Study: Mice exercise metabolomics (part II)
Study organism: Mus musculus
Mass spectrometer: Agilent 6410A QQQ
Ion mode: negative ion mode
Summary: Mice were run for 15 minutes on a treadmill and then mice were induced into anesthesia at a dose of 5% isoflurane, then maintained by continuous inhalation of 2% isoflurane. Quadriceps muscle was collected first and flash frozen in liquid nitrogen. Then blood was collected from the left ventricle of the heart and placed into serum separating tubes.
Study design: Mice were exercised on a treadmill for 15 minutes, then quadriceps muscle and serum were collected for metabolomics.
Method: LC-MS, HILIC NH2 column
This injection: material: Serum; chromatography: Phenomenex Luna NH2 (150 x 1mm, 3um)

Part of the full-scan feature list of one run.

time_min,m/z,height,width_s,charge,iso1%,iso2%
12.92,154.949,3.4e3,178,1,15,-
12.92,258.922,2.8e3,57,-,-,-
12.97,274.054,2.5e3,21,-,-,-
13.02,283.265,2.8e3,22,-,-,-
13.07,197.809,5.7e3,22,-,-,-
13.11,255.234,5.9e3,32,-,-,-
13.14,248.973,4.6e3,16,-,-,-
13.14,199.806,3.0e3,16,-,-,-
13.19,207.071,5.7e3,21,-,-,-
13.21,160.844,3.3e3,141,-,-,-
13.21,233.925,2.8e3,16,-,-,-
13.21,209.936,2.5e3,105,-,-,-
13.22,195.811,4.8e3,16,-,-,-
13.24,286.913,1.2e4,69,-,-,-
13.26,980.017,7.2e4,408,1,22,-
13.26,210.934,9.4e3,156,-,-,-
13.32,247.051,1.0e4,5,-,-,-
13.32,172.967,8.4e3,5,1,12,-
13.32,154.957,4.1e3,5,-,-,-
13.36,162.849,2.5e3,5,-,-,-
13.42,996.011,5.7e3,436,1,26,-
13.42,978.978,4.9e3,24,-,-,-
13.42,805.987,4.5e3,436,1,22,-
13.42,956.975,4.0e3,436,-,-,-
13.42,325.022,3.3e3,63,1,28,40
13.44,197.809,5.9e3,21,-,-,-
13.46,175.045,9.5e3,15,-,-,-
13.46,248.973,4.7e3,8,-,-,-
13.49,160.842,3.0e3,7,-,-,-
13.56,249.042,4.1e3,6,1,15,-
13.59,174.957,2.7e3,45,-,-,-
13.61,258.923,2.6e3,22,-,-,-
13.64,172.960,8.5e3,21,1,17,-
13.66,233.926,3.7e3,22,-,-,-
13.66,162.841,3.0e3,22,-,-,-
13.69,234.924,4.5e3,33,-,-,-
13.72,232.926,2.0e4,22,-,-,-
13.74,210.934,9.9e3,22,1,11,-
13.76,207.075,5.4e3,22,-,-,-
13.82,247.045,8.0e3,10,-,-,-
13.84,160.844,3.1e3,18,-,-,-
13.89,208.937,2.0e4,31,1,12,49
13.89,197.812,5.6e3,10,-,-,-
13.89,233.928,3.7e3,10,-,-,-
13.89,194.908,2.4e3,32,-,-,-
13.91,172.962,8.4e3,20,-,-,-
13.91,255.237,5.5e3,10,1,19,-
13.92,287.915,2.7e3,46,-,-,-
13.94,283.267,2.7e3,51,-,-,-
13.96,160.848,3.0e3,7,-,-,-
13.97,195.817,4.3e3,9,-,-,-
13.97,154.953,3.6e3,9,-,-,-
14.02,288.915,7.8e3,7,-,-,-
14.04,247.043,7.8e3,14,-,-,-
14.04,249.040,3.4e3,67,-,-,-
14.06,286.915,1.6e4,45,-,-,-
14.06,199.808,2.8e3,88,-,-,-
14.07,195.813,4.2e3,14,-,-,-
14.12,210.934,9.4e3,14,-,-,-
14.12,172.960,8.4e3,14,-,-,-
14.12,255.235,5.3e3,14,-,-,-
14.14,233.927,3.8e3,19,-,-,-
14.14,194.908,2.5e3,14,-,-,-
14.17,160.845,3.0e3,28,-,-,-
14.21,292.893,2.4e3,14,-,-,-
14.22,134.896,3.2e3,48,1,17,32
14.32,172.963,8.7e3,15,-,-,-
14.36,207.075,4.7e3,7,-,-,-
14.37,207.072,5.2e3,62,-,-,-
14.41,210.937,9.3e3,7,-,-,-
14.41,247.047,7.5e3,17,1,14,-
14.41,287.917,2.6e3,13,-,-,-
14.47,194.910,2.5e3,24,-,-,-
14.51,195.814,4.6e3,43,-,-,-
14.54,247.045,7.2e3,38,-,-,-
14.56,312.910,2.7e3,100,-,-,-
14.57,197.811,5.9e3,45,-,-,-
14.57,283.268,2.6e3,43,-,-,-
14.59,210.935,1.0e4,43,-,-,-
14.61,292.896,2.9e3,75,-,-,-
14.64,288.911,8.2e3,11,1,18,-
14.64,154.951,4.5e3,38,-,-,-
14.71,258.925,3.0e3,44,-,-,-
14.74,232.928,2.3e4,61,-,-,-
14.74,336.902,2.8e3,56,1,29,19
14.82,208.938,2.2e4,34,-,-,-
14.82,197.810,5.5e3,8,-,-,-
14.82,209.938,2.5e3,61,-,-,-
14.84,234.925,4.0e3,36,-,-,-
14.94,286.915,1.7e4,61,-,-,-
14.94,197.812,5.2e3,8,-,-,-
14.94,310.906,2.4e3,81,-,-,-
14.96,258.924,2.9e3,15,-,-,-
14.97,364.891,3.7e3,95,-,-,-
14.97,199.806,2.7e3,10,-,-,-
14.99,172.961,9.6e3,38,-,-,-
15.02,255.240,5.0e3,4,-,-,-
15.04,199.811,2.7e3,10,-,-,-
15.06,364.892,3.9e3,28,1,21,49
15.06,194.912,2.5e3,23,-,-,-
15.12,207.072,5.0e3,9,-,-,-
15.12,287.913,3.1e3,9,-,-,-
15.16,255.237,5.5e3,70,-,-,-
15.17,210.936,1.0e4,70,-,-,-
15.17,160.844,3.1e3,9,-,-,-
15.19,247.045,6.6e3,52,1,18,42
15.19,487.286,2.8e3,129,-,-,-
15.21,172.960,9.8e3,9,-,-,-
15.21,288.913,8.7e3,149,-,-,-
15.21,336.901,3.2e3,39,-,-,-
15.22,134.897,3.0e3,25,-,-,-
15.24,325.022,2.4e3,81,-,-,-
15.27,208.938,2.2e4,86,-,-,-
15.27,195.817,3.9e3,7,-,-,-
15.29,197.812,5.1e3,66,-,-,-
15.29,248.975,5.0e3,24,-,-,-
15.42,287.917,2.9e3,11,-,-,-
15.44,207.072,4.9e3,11,-,-,-
15.44,233.928,4.2e3,113,-,-,-
15.46,208.942,2.2e4,19,-,-,-
15.46,247.049,5.6e3,13,-,-,-
15.49,234.926,4.1e3,84,-,-,-
15.51,286.915,1.8e4,70,1,17,-
15.52,255.241,5.6e3,9,-,-,-
15.54,162.842,3.4e3,52,-,-,-
15.56,162.845,2.5e3,8,-,-,-
15.62,292.898,3.2e3,28,-,-,-
15.64,249.042,2.8e3,14,-,-,-
15.64,310.905,2.6e3,45,-,-,-
15.69,134.899,4.2e3,55,-,-,-
15.69,312.912,2.8e3,62,-,-,-
15.72,292.895,3.2e3,65,-,-,-
15.72,136.941,2.3e3,72,-,-,-
15.74,209.938,2.7e3,47,-,-,-
15.74,310.908,2.4e3,9,-,-,-
15.79,194.910,4.8e3,57,-,-,-
15.87,248.977,3.9e3,32,-,-,-
15.89,197.811,4.1e3,10,-,-,-
15.89,272.886,2.4e3,36,-,-,-
15.96,312.910,2.7e3,42,-,-,-
15.99,188.061,1.1e4,9,-,-,-
16.01,154.951,5.2e3,70,-,-,-
16.01,288.974,3.1e3,5,-,-,-
16.02,175.047,9.5e3,62,-,-,-
16.07,207.073,6.0e3,39,-,-,-
16.11,187.101,3.2e3,11,-,-,-
16.12,336.903,3.3e3,53,-,-,-
16.16,283.267,2.6e3,127,-,-,-
16.21,133.018,4.4e3,9,-,-,-
16.21,258.925,4.1e3,40,-,-,-
16.24,257.823,2.3e3,76,-,-,-
16.27,248.975,3.4e3,54,-,-,-
16.36,247.045,5.8e3,30,-,-,-
16.36,195.813,3.0e3,47,-,-,-
16.37,258.924,3.2e3,14,-,-,-
16.41,154.961,7.0e3,8,-,-,-
16.42,255.237,5.1e3,13,-,-,-
16.42,259.025,3.0e3,12,-,-,-
16.47,194.909,3.6e3,34,-,-,-
16.51,194.907,3.2e3,9,-,-,-
16.54,366.924,4.0e3,6,-,-,-
16.56,234.924,3.1e3,7,-,-,-
16.56,198.956,2.8e3,12,-,-,-
16.56,270.940,2.8e3,10,1,20,-
16.57,209.937,2.6e3,31,-,-,-
16.61,232.926,2.2e4,12,-,-,-
16.61,255.234,4.7e3,12,-,-,-
16.67,207.072,5.6e3,29,-,-,-
16.69,197.811,3.4e3,25,-,-,-
16.74,234.927,3.7e3,8,-,-,-
16.77,172.961,1.3e4,93,-,-,-
16.77,292.895,3.7e3,48,-,-,-
16.81,208.937,2.1e4,24,-,-,-
16.81,247.043,5.5e3,16,1,17,-
16.81,312.909,3.2e3,39,-,-,-
16.82,232.927,2.5e4,32,-,-,-
16.86,292.898,3.1e3,12,-,-,-
16.89,310.909,2.7e3,8,-,-,-
16.91,210.934,9.8e3,36,-,-,-
16.91,160.844,2.3e3,55,-,-,-
16.92,258.924,4.0e3,34,1,24,15
16.94,364.892,3.8e3,115,-,-,-
16.94,249.039,2.5e3,31,-,-,-
17.01,154.951,6.4e3,41,-,-,-
17.01,255.239,5.0e3,9,-,-,-
17.01,234.929,3.2e3,9,-,-,-
17.02,233.927,4.4e3,48,-,-,-
17.02,336.900,3.7e3,48,-,-,-
17.02,982.013,3.0e3,436,-,-,-
17.04,195.815,2.7e3,30,-,-,-
17.07,255.825,2.4e3,63,-,-,-
17.19,232.930,2.5e4,8,-,-,-
17.22,255.239,4.7e3,7,-,-,-
17.22,249.044,2.6e3,6,-,-,-
17.24,208.940,2.3e4,21,-,-,-
17.27,207.073,5.5e3,19,1,19,-
17.31,210.935,1.0e4,32,-,-,-
17.31,136.939,2.4e3,68,-,-,-
17.34,232.927,2.6e4,30,-,-,-
17.36,175.046,1.0e4,87,-,-,-
